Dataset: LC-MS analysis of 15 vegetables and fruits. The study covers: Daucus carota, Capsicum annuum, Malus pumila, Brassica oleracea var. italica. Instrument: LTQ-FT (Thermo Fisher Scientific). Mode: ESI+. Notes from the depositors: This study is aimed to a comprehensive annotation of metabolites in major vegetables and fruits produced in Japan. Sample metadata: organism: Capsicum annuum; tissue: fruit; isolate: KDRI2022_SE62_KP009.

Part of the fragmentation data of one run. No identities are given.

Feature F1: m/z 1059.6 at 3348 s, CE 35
468.3;24%|580.1;17%|667.1;15%|769.7;22%|
898.7;26%|1028.6;36%|1042.4;100%

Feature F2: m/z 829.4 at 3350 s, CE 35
250.2;48%|293.1;14%|310.3;5%|338.2;7%|
355.1;4%|356.1;13%|474.2;31%|483.2;6%|
723.3;100%|811.4;27%

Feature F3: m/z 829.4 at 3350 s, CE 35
250.1;55%|251.1;25%|265.1;4%|293.0;14%|
294.1;10%|338.1;6%|339.2;5%|356.1;12%|
357.2;10%|474.2;14%|475.2;22%|484.2;7%|
723.4;16%|724.4;100%|725.4;28%|812.3;30%|
813.4;17%

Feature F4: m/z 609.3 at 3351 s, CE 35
176.9;5%|201.3;6%|208.9;8%|211.3;10%|
213.2;32%|217.3;6%|229.2;6%|253.3;16%|
285.3;4%|288.9;16%|297.4;21%|299.2;17%|
314.9;7%|345.4;10%|355.2;15%|356.9;5%|
377.3;17%|387.1;8%|399.3;7%|409.4;19%|
419.3;11%|427.7;9%|439.3;12%|445.4;28%|
447.4;16%|465.2;8%|512.0;11%|564.6;19%|
565.7;6%|581.1;6%|591.2;100%|592.7;14%|
599.6;22%

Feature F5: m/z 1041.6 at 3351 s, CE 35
430.4;85%|439.1;26%|450.5;100%|473.5;23%|
573.2;31%|716.6;47%|739.3;23%|892.3;65%|
997.2;15%

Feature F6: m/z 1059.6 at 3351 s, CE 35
462.3;45%|467.6;17%|567.1;42%|740.3;49%|
898.8;47%|1013.5;100%|1016.5;51%|1042.6;41%

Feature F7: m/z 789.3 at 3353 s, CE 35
634.3;5%|666.3;40%|739.5;4%|757.3;100%

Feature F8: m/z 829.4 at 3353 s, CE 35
250.1;45%|251.1;24%|265.3;4%|293.1;16%|
294.1;8%|310.2;4%|338.2;7%|339.3;7%|
356.2;18%|357.1;9%|474.1;16%|475.2;28%|
476.1;5%|723.3;17%|724.4;100%|725.4;31%|
812.3;34%|813.5;14%

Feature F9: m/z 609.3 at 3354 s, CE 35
215.3;29%|226.3;43%|227.2;27%|267.2;24%|
289.4;27%|303.2;70%|325.4;12%|347.6;34%|
353.4;9%|354.4;10%|361.3;14%|371.3;18%|
373.6;40%|381.1;35%|407.4;35%|411.4;10%|
426.8;40%|429.2;69%|442.2;10%|445.2;29%|
447.4;43%|456.5;27%|462.6;20%|463.6;44%|
485.4;18%|517.4;27%|522.4;19%|537.3;28%|
555.9;16%|559.7;48%|565.2;63%|572.9;70%|
577.2;31%|581.0;41%|591.2;100%|592.2;25%

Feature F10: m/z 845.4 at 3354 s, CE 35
281.1;4%|293.0;8%|307.2;9%|372.1;12%|
386.2;12%|404.2;17%|454.3;10%|474.1;5%|
489.1;4%|491.3;7%|499.3;9%|517.2;73%|
635.2;20%|664.4;8%|714.4;16%|732.2;100%|
800.2;4%|817.4;7%|827.3;30%

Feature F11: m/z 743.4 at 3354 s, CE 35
230.8;23%|337.0;11%|367.3;12%|369.3;18%|
389.4;49%|417.3;24%|438.3;37%|440.5;30%|
463.7;26%|471.2;15%|507.2;13%|520.3;19%|
541.0;18%|560.4;13%|561.9;24%|579.4;11%|
613.5;11%|614.3;24%|638.2;26%|671.4;15%|
689.3;11%|690.3;17%|699.5;27%|700.4;20%|
707.4;10%|711.0;34%|724.5;56%|725.4;100%

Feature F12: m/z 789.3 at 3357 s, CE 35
634.2;5%|666.2;37%|739.3;4%|757.2;100%

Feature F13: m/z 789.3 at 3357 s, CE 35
634.3;4%|666.3;31%|667.3;10%|757.3;100%|
758.3;44%

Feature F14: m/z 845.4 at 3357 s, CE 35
259.0;4%|293.1;8%|307.1;8%|372.2;16%|
386.2;14%|404.2;20%|454.2;7%|474.1;7%|
491.2;4%|499.2;13%|517.2;73%|635.3;14%|
714.3;15%|732.2;100%|800.3;4%|817.4;7%|
827.4;30%

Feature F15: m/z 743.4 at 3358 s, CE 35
319.2;20%|329.4;20%|357.4;49%|407.5;18%|
417.4;31%|434.4;25%|439.3;72%|440.3;65%|
441.5;25%|451.4;8%|525.1;21%|573.5;28%|
581.3;63%|607.5;21%|618.6;22%|653.6;8%|
698.1;47%|699.1;49%|707.4;10%|708.8;9%|
725.3;100%

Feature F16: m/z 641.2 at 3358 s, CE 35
211.1;10%|237.0;14%|267.9;27%|312.9;10%|
333.3;21%|334.6;29%|335.4;7%|353.2;10%|
425.2;9%|445.3;21%|457.7;12%|460.4;18%|
479.5;30%|503.3;19%|521.8;7%|541.5;11%|
586.5;25%|587.2;19%|598.7;10%|604.3;17%|
622.6;62%|623.3;100%

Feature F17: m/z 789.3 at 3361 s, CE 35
634.3;5%|666.2;37%|757.3;100%

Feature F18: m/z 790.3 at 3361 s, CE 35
666.3;32%|667.3;5%|757.3;100%|758.3;29%

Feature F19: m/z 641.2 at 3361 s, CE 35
268.9;18%|314.9;11%|333.6;100%|336.5;16%|
357.2;15%|374.9;13%|460.3;5%|485.4;42%|
521.3;18%|537.6;12%|569.4;9%|578.5;21%|
608.6;8%|613.6;25%|622.6;12%|623.3;18%|
626.4;9%

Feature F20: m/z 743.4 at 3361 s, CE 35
269.3;21%|307.2;13%|383.4;31%|399.3;31%|
411.5;35%|435.0;78%|439.3;60%|471.2;40%|
542.5;68%|546.3;59%|551.3;42%|563.2;89%|
596.3;14%|597.4;31%|621.4;19%|624.4;15%|
656.5;9%|657.3;10%|669.9;24%|675.6;24%|
681.8;37%|690.0;28%|693.4;46%|699.4;95%|
706.6;40%|709.7;100%

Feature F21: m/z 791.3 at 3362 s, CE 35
667.3;15%|668.3;5%|758.2;100%|759.3;38%

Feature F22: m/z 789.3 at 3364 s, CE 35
634.3;4%|666.3;32%|667.3;6%|757.3;100%|
758.3;32%

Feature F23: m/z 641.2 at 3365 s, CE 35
201.8;42%|209.0;29%|228.0;11%|231.1;19%|
254.9;26%|313.3;33%|320.1;76%|333.3;47%|
335.4;41%|354.1;77%|361.2;50%|374.9;16%|
376.1;38%|378.6;13%|393.2;43%|445.3;41%|
456.4;22%|460.5;78%|474.5;39%|479.5;66%|
512.3;28%|516.3;50%|553.2;66%|555.5;22%|
561.3;64%|571.2;31%|577.8;26%|579.0;46%|
605.3;67%|622.4;100%|623.2;19%

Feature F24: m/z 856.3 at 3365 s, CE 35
252.8;6%|332.7;17%|339.0;11%|376.2;18%|
393.1;13%|425.0;30%|443.3;9%|446.9;22%|
506.1;9%|533.0;67%|537.2;36%|569.3;26%|
572.8;17%|577.8;7%|586.9;63%|605.1;100%|
622.9;90%|631.5;15%|641.0;39%|748.8;17%|
765.6;38%|803.0;24%

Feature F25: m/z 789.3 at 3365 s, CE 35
666.3;4%|667.3;19%|668.3;10%|758.3;100%|
759.3;48%

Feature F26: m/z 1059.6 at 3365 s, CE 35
465.0;28%|671.6;17%|1041.2;100%

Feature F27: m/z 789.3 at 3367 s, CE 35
667.3;15%|668.3;8%|758.3;100%|759.3;56%

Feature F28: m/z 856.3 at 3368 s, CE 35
284.9;5%|339.0;14%|348.3;7%|357.1;7%|
375.2;13%|405.0;6%|460.9;7%|483.2;6%|
489.0;11%|519.0;6%|550.9;9%|569.0;26%|
586.8;57%|605.1;100%|622.8;41%|623.4;6%|
641.1;15%|664.7;6%|723.4;6%|749.0;6%|
767.0;6%|784.9;30%|812.5;9%|838.9;5%

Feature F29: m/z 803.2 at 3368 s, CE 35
310.2;18%|403.3;12%|415.5;18%|488.5;25%|
494.2;13%|519.1;14%|520.6;20%|542.1;15%|
543.2;16%|560.1;37%|588.3;28%|623.1;12%|
627.2;24%|634.4;12%|640.5;12%|641.2;12%|
644.0;12%|650.3;15%|652.6;18%|657.1;16%|
662.4;10%|663.7;13%|678.2;20%|680.3;100%|
689.7;11%|701.3;11%|717.6;22%|735.3;13%|
739.2;8%|743.1;36%|753.2;38%|757.1;62%|
767.2;43%|771.4;72%|775.5;9%|785.2;92%

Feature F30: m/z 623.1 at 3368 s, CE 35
212.6;14%|249.1;13%|255.0;19%|261.1;11%|
265.9;7%|272.9;9%|277.2;8%|321.1;12%|
339.1;13%|357.1;36%|398.3;7%|413.5;13%|
441.3;10%|444.4;8%|460.9;100%|469.4;6%|
483.0;7%|485.3;11%|497.1;17%|503.3;7%|
519.4;7%|545.1;9%|561.1;24%|563.7;24%|
568.5;10%|569.1;9%|578.5;9%|579.2;49%|
580.5;23%|581.4;50%|587.0;43%|588.5;6%|
591.6;9%|604.3;44%|605.4;67%|608.1;8%
